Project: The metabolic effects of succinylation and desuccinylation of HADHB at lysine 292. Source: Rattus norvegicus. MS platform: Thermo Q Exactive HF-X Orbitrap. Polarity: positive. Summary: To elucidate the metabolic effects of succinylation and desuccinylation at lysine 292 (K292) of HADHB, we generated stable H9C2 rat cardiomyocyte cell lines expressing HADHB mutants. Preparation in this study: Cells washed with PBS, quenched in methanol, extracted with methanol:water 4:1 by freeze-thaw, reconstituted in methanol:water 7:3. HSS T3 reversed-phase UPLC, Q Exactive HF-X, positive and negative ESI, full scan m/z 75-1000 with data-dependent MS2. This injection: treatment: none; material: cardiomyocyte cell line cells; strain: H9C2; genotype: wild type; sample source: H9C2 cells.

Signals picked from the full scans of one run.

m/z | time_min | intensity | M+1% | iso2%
94.5462 | 5.75 | 1.8e6 | - | -
102.1280 | 5.75 | 9.0e5 | - | -
412.3252 | 5.76 | 3.2e6 | - | -
317.1952 | 5.76 | 1.5e6 | - | -
136.9403 | 5.76 | 1.1e6 | - | -
233.1172 | 5.76 | 8.1e5 | - | -
211.1695 | 5.77 | 9.2e6 | 18 | -
95.0861 | 5.77 | 9.1e6 | - | -
229.1797 | 5.77 | 8.5e6 | 17 | -
193.1587 | 5.77 | 7.5e6 | 16 | -
175.1483 | 5.77 | 6.8e6 | - | -
109.1015 | 5.77 | 6.0e6 | - | -
81.0703 | 5.77 | 2.6e6 | - | -
183.1742 | 5.77 | 1.9e6 | - | -
572.2994 | 5.77 | 1.5e6 | - | -
313.2743 | 5.77 | 1.3e6 | - | -
611.1827 | 5.77 | 1.1e6 | - | -
80.9484 | 5.77 | 1.1e6 | - | -
96.9223 | 5.77 | 1.0e6 | - | -
417.2819 | 5.77 | 8.3e5 | - | -
181.1221 | 5.78 | 6.6e6 | - | -
494.4056 | 5.78 | 3.6e6 | 34 | -
371.2392 | 5.78 | 3.3e6 | - | -
451.3802 | 5.78 | 2.6e6 | - | -
199.1325 | 5.78 | 2.6e6 | - | -
279.0938 | 5.78 | 2.2e6 | - | -
186.2215 | 5.78 | 1.9e6 | - | -
165.1640 | 5.78 | 1.6e6 | - | -
538.4309 | 5.78 | 1.2e6 | - | -
359.2825 | 5.78 | 1.0e6 | - | -
464.3145 | 5.78 | 9.6e5 | - | -
125.0600 | 5.78 | 9.0e5 | - | -
417.3404 | 5.78 | 8.6e5 | - | -
93.0703 | 5.78 | 8.3e5 | - | -
120.0256 | 5.80 | 2.6e6 | - | -
313.2361 | 5.80 | 1.5e6 | - | -
701.5629 | 5.80 | 1.4e6 | - | -
187.0646 | 5.80 | 1.1e6 | - | -
225.1484 | 5.80 | 9.0e5 | - | -
198.0980 | 5.80 | 8.8e5 | - | -
132.5313 | 5.81 | 9.0e6 | - | -
428.3329 | 5.81 | 1.5e6 | - | -
701.5529 | 5.81 | 1.5e6 | - | -
637.3030 | 5.81 | 1.0e6 | - | -
184.1695 | 5.81 | 9.9e5 | - | -
239.1639 | 5.81 | 8.8e5 | - | -
335.2781 | 5.81 | 8.4e5 | - | -
410.3106 | 5.82 | 7.8e6 | - | -
527.3191 | 5.82 | 3.2e6 | - | -
288.2529 | 5.82 | 3.1e6 | - | -
500.3779 | 5.82 | 1.8e6 | - | -
254.2480 | 5.82 | 1.7e6 | - | -
143.1068 | 5.82 | 9.5e5 | - | -
295.2269 | 5.82 | 9.3e5 | - | -
415.2662 | 5.82 | 8.9e5 | - | -
270.3152 | 5.82 | 8.7e5 | - | -
196.0039 | 5.82 | 8.3e5 | - | -
537.1657 | 5.82 | 7.7e5 | - | -
272.2578 | 5.83 | 3.6e6 | - | -
331.2482 | 5.83 | 8.2e5 | - | -
112.0509 | 5.83 | 7.8e5 | - | -
601.3359 | 5.83 | 7.8e5 | - | -
145.0649 | 5.85 | 4.9e6 | - | -
114.0169 | 5.85 | 1.6e6 | - | -
675.5395 | 5.85 | 1.2e6 | - | -
98.0605 | 5.85 | 1.0e6 | - | -
342.1905 | 5.86 | 6.1e6 | - | -
368.2554 | 5.86 | 2.9e6 | - | -
83.0667 | 5.86 | 1.5e6 | - | -
283.1885 | 5.86 | 1.5e6 | - | -
177.0913 | 5.86 | 1.3e6 | - | -
198.1855 | 5.86 | 1.3e6 | - | -
101.0714 | 5.86 | 9.8e5 | - | -
399.7652 | 5.86 | 9.1e5 | - | -
115.0868 | 5.87 | 2.2e6 | - | -
768.5559 | 5.87 | 1.6e6 | - | -
168.1385 | 5.87 | 1.5e6 | - | -
237.1487 | 5.87 | 1.4e6 | - | -
289.1586 | 5.87 | 1.0e6 | - | -
199.1796 | 5.87 | 9.2e5 | - | -
612.1815 | 5.87 | 8.0e5 | - | -
272.2215 | 5.88 | 5.1e6 | - | -
278.1751 | 5.88 | 4.9e6 | - | -
254.2107 | 5.88 | 4.4e6 | - | -
269.2110 | 5.88 | 4.1e6 | - | -
251.2008 | 5.88 | 1.7e6 | - | -
146.9805 | 5.88 | 8.5e5 | - | -
236.9568 | 5.88 | 8.2e5 | - | -
301.1414 | 5.88 | 8.0e5 | - | -
361.2736 | 5.88 | 7.9e5 | - | -
250.0381 | 5.90 | 9.0e6 | - | -
265.0903 | 5.90 | 6.6e6 | - | -
249.0593 | 5.90 | 3.2e6 | - | -
207.0320 | 5.90 | 3.2e6 | - | -
266.0876 | 5.90 | 3.1e6 | - | -
252.0173 | 5.90 | 2.8e6 | - | -
324.2297 | 5.90 | 2.6e6 | - | -
241.0743 | 5.90 | 2.2e6 | - | -
226.0423 | 5.90 | 1.8e6 | - | -
720.5515 | 5.90 | 1.8e6 | 41 | -
773.5896 | 5.90 | 1.6e6 | - | -
266.0694 | 5.90 | 1.5e6 | - | -
250.0544 | 5.90 | 1.5e6 | - | -
359.2805 | 5.90 | 8.9e5 | - | -
338.3423 | 5.90 | 8.7e5 | - | -
102.0383 | 5.90 | 8.5e5 | - | -
322.2579 | 5.91 | 6.8e6 | 22 | -
327.2142 | 5.91 | 5.3e6 | - | -
305.2325 | 5.91 | 3.2e6 | - | -
498.2818 | 5.91 | 1.6e6 | - | -
690.5531 | 5.91 | 1.2e6 | - | -
287.2214 | 5.91 | 1.2e6 | - | -
133.0324 | 5.91 | 1.2e6 | - | -
370.3548 | 5.91 | 8.3e5 | - | -
164.0419 | 5.91 | 7.8e5 | - | -
237.1844 | 5.92 | 5.1e6 | - | -
347.2994 | 5.92 | 4.4e6 | - | -
808.5845 | 5.92 | 2.9e6 | - | -
789.6224 | 5.92 | 2.2e6 | - | -
201.1634 | 5.92 | 1.7e6 | - | -
776.5546 | 5.92 | 1.5e6 | - | -
625.5174 | 5.92 | 1.2e6 | - | -
729.5846 | 5.92 | 1.2e6 | - | -
583.3248 | 5.92 | 1.1e6 | - | -
749.5319 | 5.92 | 1.1e6 | - | -
118.0472 | 5.92 | 1.1e6 | - | -
180.0444 | 5.92 | 8.6e5 | - | -
255.1595 | 5.93 | 7.3e6 | - | -
219.1744 | 5.93 | 6.3e6 | 18 | -
329.2299 | 5.93 | 4.9e6 | - | -
272.1852 | 5.93 | 2.3e6 | - | -
522.2285 | 5.93 | 1.7e6 | - | -
320.2304 | 5.93 | 1.6e6 | - | -
400.7644 | 5.93 | 1.4e6 | - | -
277.1785 | 5.93 | 1.3e6 | - | -
468.3430 | 5.93 | 7.8e5 | - | -
155.1430 | 5.95 | 9.3e6 | - | -
97.0653 | 5.95 | 6.3e6 | - | -
371.2398 | 5.95 | 5.4e6 | - | -
109.0653 | 5.95 | 5.1e6 | - | -
307.2471 | 5.95 | 4.8e6 | - | -
274.2237 | 5.95 | 4.0e6 | - | -
151.0967 | 5.95 | 1.7e6 | - | -
251.1646 | 5.95 | 1.1e6 | - | -
351.2733 | 5.96 | 6.0e6 | - | -
373.2553 | 5.96 | 3.2e6 | - | -
84.0581 | 5.96 | 1.8e6 | - | -
115.0755 | 5.96 | 1.6e6 | - | -
89.0795 | 5.96 | 1.0e6 | - | -
410.3104 | 5.97 | 8.7e6 | - | -
342.2824 | 5.97 | 6.8e6 | - | -
233.1540 | 5.97 | 4.4e6 | - | -
261.1847 | 5.97 | 3.1e6 | - | -
115.0543 | 5.97 | 3.0e6 | - | -
259.2355 | 5.97 | 3.0e6 | - | -
159.1169 | 5.97 | 2.5e6 | - | -
95.0608 | 5.97 | 1.9e6 | - | -
91.9614 | 5.97 | 1.9e6 | - | -
89.5687 | 5.97 | 1.9e6 | - | -
258.2284 | 5.97 | 1.6e6 | - | -
284.9725 | 5.97 | 1.1e6 | - | -
247.1530 | 5.97 | 1.0e6 | - | -
847.6078 | 5.98 | 9.8e6 | 67 | 24
511.2967 | 5.98 | 8.3e6 | - | -
91.8464 | 5.98 | 8.3e6 | - | -
245.1534 | 5.98 | 8.1e6 | - | -
789.6108 | 5.98 | 7.7e6 | 54 | -
91.7387 | 5.98 | 5.7e6 | - | -
89.8200 | 5.98 | 5.7e6 | - | -
94.3224 | 5.98 | 5.3e6 | - | -
435.3006 | 5.98 | 5.1e6 | 44 | -
217.1887 | 5.98 | 4.9e6 | - | -
145.1015 | 5.98 | 4.5e6 | - | -
89.8233 | 5.98 | 4.3e6 | - | -
429.3413 | 5.98 | 4.3e6 | - | -
219.1869 | 5.98 | 4.2e6 | - | -
413.3199 | 5.98 | 4.0e6 | 42 | -
91.8502 | 5.98 | 3.9e6 | - | -
163.1419 | 5.98 | 3.9e6 | - | -
216.1825 | 5.98 | 3.8e6 | - | -
259.1688 | 5.98 | 3.8e6 | - | -
340.2724 | 5.98 | 3.7e6 | - | -
247.1684 | 5.98 | 3.7e6 | - | -
119.0858 | 5.98 | 3.5e6 | - | -
313.2152 | 5.98 | 3.5e6 | - | -
323.2666 | 5.98 | 3.5e6 | - | -
432.2933 | 5.98 | 3.4e6 | 79 | -
94.3263 | 5.98 | 3.3e6 | - | -
206.4024 | 5.98 | 3.2e6 | - | -
177.0910 | 5.98 | 3.2e6 | - | -
454.3391 | 5.98 | 3.1e6 | - | -
91.9581 | 5.98 | 3.0e6 | - | -
246.1588 | 5.98 | 2.9e6 | - | -
225.1488 | 5.98 | 2.9e6 | - | -
357.2749 | 5.98 | 2.8e6 | - | -
412.3257 | 5.98 | 2.7e6 | - | -
243.2044 | 5.98 | 2.6e6 | - | -
93.6267 | 5.98 | 2.6e6 | - | -
355.2635 | 5.98 | 2.6e6 | - | -
206.6534 | 5.98 | 2.6e6 | - | -
203.1734 | 5.98 | 2.5e6 | - | -
488.3504 | 5.98 | 2.5e6 | - | -
231.2046 | 5.98 | 2.4e6 | - | -
128.0622 | 5.98 | 2.3e6 | - | -
206.4135 | 5.98 | 2.2e6 | - | -
107.5841 | 5.98 | 2.2e6 | - | -
94.5737 | 5.98 | 2.1e6 | - | -
90.0712 | 5.98 | 2.1e6 | - | -
133.1014 | 5.98 | 2.1e6 | - | -
90.0744 | 5.98 | 2.0e6 | - | -
473.3536 | 5.98 | 2.0e6 | - | -
93.7385 | 5.98 | 1.9e6 | - | -
89.5716 | 5.98 | 1.9e6 | - | -
841.6518 | 5.98 | 1.8e6 | - | -
94.5770 | 5.98 | 1.8e6 | - | -
107.5882 | 5.98 | 1.8e6 | - | -
347.1455 | 5.98 | 1.8e6 | - | -
227.1439 | 5.98 | 1.7e6 | - | -
429.1897 | 6.00 | 5.2e6 | 36 | -
551.2910 | 6.00 | 5.0e6 | - | -
273.1855 | 6.00 | 3.2e6 | - | -
486.3743 | 6.00 | 2.6e6 | - | -
730.5375 | 6.00 | 2.5e6 | - | -
267.6648 | 6.00 | 2.0e6 | - | -
332.3159 | 6.00 | 1.6e6 | - | -
923.6114 | 6.00 | 1.6e6 | - | -
451.2764 | 6.00 | 1.3e6 | - | -
193.1224 | 6.00 | 1.3e6 | - | -
186.9955 | 6.01 | 2.7e6 | - | -
120.9663 | 6.01 | 1.7e6 | - | -
202.9693 | 6.01 | 1.7e6 | - | -
249.1488 | 6.02 | 4.1e6 | - | -
224.0202 | 6.02 | 2.8e6 | - | -
246.6499 | 6.02 | 2.8e6 | - | -
135.1171 | 6.02 | 1.7e6 | - | -
80.9483 | 6.02 | 1.5e6 | - | -
114.0552 | 6.02 | 8.7e5 | - | -
233.1176 | 6.03 | 8.7e6 | - | -
512.3020 | 6.03 | 3.0e6 | - | -
747.5742 | 6.03 | 2.2e6 | - | -
207.1383 | 6.03 | 1.7e6 | - | -
142.1225 | 6.03 | 1.3e6 | - | -
177.1272 | 6.03 | 1.2e6 | - | -
379.0291 | 6.03 | 1.1e6 | - | -
141.9835 | 6.03 | 1.1e6 | - | -
117.1023 | 6.05 | 3.5e6 | - | -
304.2850 | 6.05 | 2.8e6 | - | -
209.1532 | 6.05 | 2.2e6 | - | -
275.1851 | 6.05 | 1.4e6 | - | -
108.0448 | 6.05 | 1.3e6 | - | -
140.0685 | 6.05 | 1.3e6 | - | -
91.5051 | 6.05 | 1.2e6 | - | -
237.1486 | 6.05 | 1.1e6 | - | -
181.1222 | 6.05 | 1.1e6 | - | -
177.1637 | 6.05 | 1.1e6 | - | -
111.0252 | 6.05 | 9.8e5 | - | -
283.1899 | 6.06 | 1.7e6 | - | -
278.1752 | 6.06 | 1.6e6 | - | -
369.3525 | 6.07 | 3.1e6 | 35 | -
325.1683 | 6.07 | 2.2e6 | 39 | -
136.1122 | 6.07 | 1.1e6 | - | -
249.1850 | 6.07 | 1.0e6 | - | -
110.0248 | 6.07 | 8.1e5 | - | -
110.5220 | 6.08 | 2.1e6 | - | -
498.2822 | 6.08 | 1.8e6 | - | -
345.2655 | 6.08 | 1.1e6 | - | -
149.1324 | 6.08 | 9.1e5 | - | -
298.2733 | 6.10 | 5.2e6 | 22 | -
322.2582 | 6.10 | 4.1e6 | - | -
327.2141 | 6.10 | 3.1e6 | - | -
770.5726 | 6.10 | 1.3e6 | - | -
279.2316 | 6.10 | 1.1e6 | - | -
226.1802 | 6.10 | 9.0e5 | - | -
280.2634 | 6.11 | 6.0e6 | 15 | -
447.2019 | 6.11 | 3.8e6 | 29 | -
258.2061 | 6.11 | 1.4e6 | - | -
299.3056 | 6.11 | 1.3e6 | - | -
265.1792 | 6.11 | 1.2e6 | - | -
536.1647 | 6.11 | 1.1e6 | - | -
213.1963 | 6.11 | 1.1e6 | - | -
198.0171 | 6.11 | 8.4e5 | - | -
487.2968 | 6.11 | 8.0e5 | - | -
760.6689 | 6.11 | 8.0e5 | - | -
371.2400 | 6.12 | 3.2e6 | - | -
349.2574 | 6.12 | 2.0e6 | - | -
748.5856 | 6.12 | 1.8e6 | - | -
454.2927 | 6.12 | 1.3e6 | - | -
133.0327 | 6.12 | 1.0e6 | - | -
153.0770 | 6.12 | 1.0e6 | - | -
241.1044 | 6.12 | 9.4e5 | - | -
217.1218 | 6.13 | 3.5e6 | - | -
251.1646 | 6.13 | 1.2e6 | - | -
601.3359 | 6.13 | 1.2e6 | - | -
89.0795 | 6.13 | 9.3e5 | - | -
410.3105 | 6.15 | 4.9e6 | 25 | -
286.2744 | 6.15 | 2.9e6 | - | -
192.1381 | 6.15 | 2.8e6 | - | -
454.3391 | 6.15 | 1.3e6 | - | -
611.1827 | 6.15 | 8.7e5 | - | -
123.1169 | 6.16 | 3.5e6 | - | -
777.5655 | 6.16 | 2.1e6 | - | -
169.1223 | 6.16 | 2.1e6 | - | -
200.2371 | 6.16 | 1.1e6 | - | -
285.2047 | 6.16 | 9.7e5 | - | -
508.3055 | 6.16 | 8.1e5 | - | -
707.5396 | 6.17 | 5.7e6 | - | -
475.2386 | 6.17 | 3.1e6 | - | -
268.2631 | 6.17 | 1.7e6 | - | -
413.1942 | 6.17 | 1.5e6 | - | -
242.2113 | 6.17 | 1.3e6 | - | -
146.0963 | 6.17 | 1.2e6 | - | -
219.1379 | 6.17 | 9.3e5 | - | -
152.0163 | 6.17 | 8.0e5 | - | -
581.3110 | 6.17 | 8.0e5 | - | -
787.6842 | 6.17 | 7.8e5 | - | -
453.1875 | 6.18 | 3.3e6 | - | -
267.1953 | 6.18 | 2.0e6 | - | -
558.4183 | 6.18 | 1.4e6 | - | -
466.2927 | 6.18 | 1.3e6 | - | -
223.0963 | 6.18 | 1.2e6 | - | -
254.2110 | 6.18 | 1.1e6 | - | -
311.2224 | 6.18 | 1.0e6 | - | -
151.0751 | 6.18 | 1.0e6 | - | -
144.0808 | 6.18 | 8.1e5 | - | -
98.0606 | 6.18 | 7.9e5 | - | -
448.2312 | 6.20 | 7.8e6 | 25 | -
402.2412 | 6.20 | 3.5e6 | 31 | -
548.2967 | 6.20 | 2.0e6 | - | -
115.0755 | 6.20 | 1.2e6 | - | -
93.1407 | 6.20 | 9.8e5 | - | -
253.1801 | 6.21 | 9.2e6 | 16 | -
270.2067 | 6.21 | 6.2e6 | 17 | -
344.2622 | 6.21 | 4.5e6 | - | -
275.1614 | 6.21 | 3.7e6 | - | -
368.3001 | 6.21 | 2.8e6 | - | -
351.2729 | 6.21 | 2.7e6 | - | -
315.1429 | 6.21 | 1.7e6 | - | -
338.3423 | 6.21 | 1.2e6 | - | -
510.3539 | 6.21 | 1.2e6 | - | -
627.5292 | 6.21 | 8.4e5 | - | -
341.3054 | 6.22 | 4.4e6 | - | -
217.1596 | 6.22 | 3.0e6 | - | -
307.2469 | 6.22 | 2.7e6 | - | -
329.2310 | 6.22 | 2.3e6 | - | -
113.0599 | 6.22 | 1.3e6 | - | -
335.2785 | 6.22 | 1.3e6 | - | -
370.2962 | 6.22 | 1.2e6 | - | -
460.2704 | 6.22 | 1.2e6 | - | -
137.0961 | 6.22 | 1.1e6 | - | -
291.1589 | 6.22 | 9.6e5 | - | -
193.1228 | 6.22 | 8.3e5 | - | -
373.2538 | 6.23 | 1.2e6 | - | -
283.1903 | 6.23 | 1.2e6 | - | -
328.3204 | 6.23 | 8.0e5 | - | -
412.3256 | 6.25 | 1.9e6 | - | -
346.3320 | 6.26 | 5.1e6 | 19 | -
286.3108 | 6.26 | 3.8e6 | 21 | -
274.1842 | 6.26 | 3.3e6 | - | -
372.2438 | 6.26 | 2.9e6 | - | -
195.0650 | 6.26 | 1.1e6 | - | -
769.5509 | 6.27 | 2.7e6 | - | -
322.2581 | 6.27 | 2.5e6 | - | -
327.2145 | 6.27 | 2.2e6 | - | -
126.0553 | 6.27 | 1.0e6 | - | -
231.1377 | 6.28 | 5.0e6 | - | -
249.1490 | 6.28 | 2.6e6 | - | -
199.1690 | 6.28 | 2.3e6 | - | -
440.3593 | 6.28 | 1.3e6 | - | -
235.1329 | 6.28 | 1.3e6 | - | -
101.0714 | 6.28 | 1.3e6 | - | -
112.8959 | 6.28 | 1.3e6 | - | -
627.5376 | 6.28 | 8.7e5 | - | -
331.0018 | 6.30 | 7.3e6 | - | -
258.2795 | 6.30 | 5.9e6 | 20 | -
825.6338 | 6.30 | 3.2e6 | - | -
410.3105 | 6.30 | 2.4e6 | - | -
362.3071 | 6.30 | 1.8e6 | - | -
245.7335 | 6.30 | 1.7e6 | - | -
625.5174 | 6.30 | 1.6e6 | - | -
764.5461 | 6.30 | 1.6e6 | - | -
277.2165 | 6.30 | 1.6e6 | - | -
350.2895 | 6.30 | 1.6e6 | - | -
223.1695 | 6.30 | 1.4e6 | - | -
484.3484 | 6.30 | 1.4e6 | - | -
343.7869 | 6.30 | 1.2e6 | - | -
438.2981 | 6.30 | 1.2e6 | - | -
804.5507 | 6.30 | 1.2e6 | - | -
340.2926 | 6.30 | 1.1e6 | - | -
703.6521 | 6.30 | 9.7e5 | - | -
314.3409 | 6.30 | 8.8e5 | - | -
212.2010 | 6.31 | 4.1e6 | - | -
147.0804 | 6.31 | 3.5e6 | - | -
251.0002 | 6.31 | 3.3e6 | - | -
252.9971 | 6.31 | 2.3e6 | - | -
371.2427 | 6.31 | 1.5e6 | - | -
890.6801 | 6.31 | 1.1e6 | - | -
442.3679 | 6.31 | 1.1e6 | - | -
757.6264 | 6.31 | 1.1e6 | - | -
761.5029 | 6.31 | 9.2e5 | - | -
93.1408 | 6.31 | 9.0e5 | - | -
